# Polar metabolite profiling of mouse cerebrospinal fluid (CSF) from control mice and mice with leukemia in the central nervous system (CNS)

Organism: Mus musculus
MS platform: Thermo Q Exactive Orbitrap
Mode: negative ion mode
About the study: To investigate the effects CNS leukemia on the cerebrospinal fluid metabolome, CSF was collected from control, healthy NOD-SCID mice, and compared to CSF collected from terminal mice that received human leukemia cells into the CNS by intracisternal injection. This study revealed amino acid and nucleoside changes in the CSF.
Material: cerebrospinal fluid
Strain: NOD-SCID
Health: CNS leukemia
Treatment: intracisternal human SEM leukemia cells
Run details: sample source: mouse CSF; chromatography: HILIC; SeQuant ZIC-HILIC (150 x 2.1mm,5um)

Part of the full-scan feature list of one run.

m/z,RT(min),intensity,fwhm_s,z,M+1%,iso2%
210.034,10.42,4.6e6,19,-,-,-
392.037,10.42,4.1e6,15,-,-,-
129.014,10.42,2.0e6,10,-,-,-
130.999,10.42,2.0e6,25,-,-,-
88.012,10.42,2.0e6,16,-,-,-
129.024,10.42,1.7e6,21,-,-,-
147.024,10.42,1.3e6,13,-,-,-
114.020,10.42,1.3e6,13,-,-,-
617.033,10.42,8.2e5,12,1,27,-
635.043,10.42,6.3e5,10,1,16,-
539.002,10.42,5.3e5,5,-,-,-
189.041,10.42,4.9e5,6,-,-,-
440.999,10.45,4.0e6,13,-,-,-
193.024,10.45,3.3e6,21,-,-,-
129.015,10.45,2.0e6,10,-,-,-
191.012,10.45,1.9e6,16,-,-,-
98.025,10.45,1.7e6,37,-,-,-
211.025,10.45,5.7e5,10,-,-,-
315.036,10.45,5.6e5,27,-,-,-
289.001,10.45,5.2e5,14,-,-,-
439.035,10.45,5.1e5,5,-,-,-
170.046,10.45,5.0e5,27,-,-,-
279.036,10.45,4.9e5,5,-,-,-
190.950,10.45,4.4e5,13,-,-,-
536.986,10.45,4.1e5,14,-,-,-
633.028,10.47,9.3e5,12,-,-,-
112.012,10.47,2.6e6,24,-,-,-
131.024,10.47,2.4e6,21,-,-,-
422.989,10.47,1.6e6,12,-,-,-
189.021,10.47,1.3e6,17,-,-,-
615.017,10.47,1.2e6,12,1,36,-
208.046,10.47,1.0e6,19,-,-,-
421.024,10.47,1.0e6,15,-,-,-
518.975,10.47,7.7e5,13,1,17,-
459.009,10.47,6.3e5,10,-,-,-
346.079,10.47,6.3e5,12,-,-,-
181.062,10.47,5.1e5,10,-,-,-
316.068,10.49,2.2e6,16,-,-,-
183.007,10.50,3.6e6,25,-,-,-
165.029,10.50,2.0e6,16,-,-,-
341.073,10.50,2.0e6,21,-,-,-
185.004,10.50,1.2e6,29,-,-,-
164.996,10.50,9.6e5,17,-,-,-
137.035,10.50,7.4e5,10,-,-,-
649.022,10.50,7.3e5,9,1,20,-
437.006,10.50,6.8e5,8,-,-,-
128.980,10.50,6.7e5,17,-,-,-
442.001,10.50,6.3e5,10,-,-,-
509.059,10.50,6.0e5,16,-,-,-
194.046,10.50,5.8e5,37,-,-,-
127.051,10.50,5.0e5,21,-,-,-
77.013,10.50,5.0e5,13,-,-,-
647.006,10.52,6.4e5,8,-,-,-
73.030,10.53,4.8e6,21,-,-,-
209.020,10.53,3.1e6,16,-,-,-
631.012,10.53,1.3e6,10,1,31,-
163.017,10.53,1.2e6,11,-,-,-
99.056,10.53,9.5e5,24,-,-,-
163.051,10.53,7.9e5,33,-,-,-
84.045,10.53,6.7e5,8,-,-,-
423.053,10.53,6.4e5,10,-,-,-
129.058,10.53,6.1e5,22,-,-,-
162.969,10.53,4.7e5,11,-,-,-
213.041,10.53,4.5e5,8,-,-,-
155.018,10.53,4.2e5,11,-,-,-
438.983,10.55,3.1e6,10,1,20,-
456.993,10.55,1.6e6,10,1,15,-
534.970,10.55,6.8e5,10,1,40,-
379.033,10.55,5.0e6,17,-,-,-
110.025,10.55,4.4e6,43,-,-,-
453.994,10.55,3.6e6,10,1,17,-
118.999,10.55,3.0e6,14,-,-,-
320.063,10.55,2.7e6,51,1,15,-
437.019,10.55,2.7e6,10,-,-,-
378.037,10.55,1.5e6,15,-,-,-
114.020,10.55,1.4e6,14,-,-,-
163.018,10.55,1.3e6,10,-,-,-
100.012,10.55,1.2e6,13,-,-,-
101.044,10.55,1.1e6,27,-,-,-
184.062,10.55,1.0e6,22,-,-,-
166.051,10.55,8.7e5,30,-,-,-
530.100,10.55,5.1e5,11,-,-,-
125.002,10.55,4.7e5,6,-,-,-
243.063,10.55,4.6e5,5,-,-,-
230.067,10.55,4.6e5,8,-,-,-
135.056,10.58,3.5e6,43,-,-,-
233.011,10.58,1.7e6,14,-,-,-
246.975,10.58,1.5e6,8,1,14,-
118.051,10.58,1.1e6,46,-,-,-
260.041,10.58,7.8e5,13,-,-,-
247.031,10.58,7.5e5,8,-,-,-
247.967,10.58,7.0e5,13,-,-,-
137.036,10.58,6.5e5,6,-,-,-
239.017,10.58,6.1e5,8,-,-,-
369.047,10.58,5.7e5,14,-,-,-
310.989,10.58,5.3e5,10,-,-,-
326.082,10.58,4.5e5,10,-,-,-
325.078,10.61,3.5e6,10,-,-,-
302.052,10.61,2.5e6,16,-,-,-
228.997,10.61,2.1e6,9,-,-,-
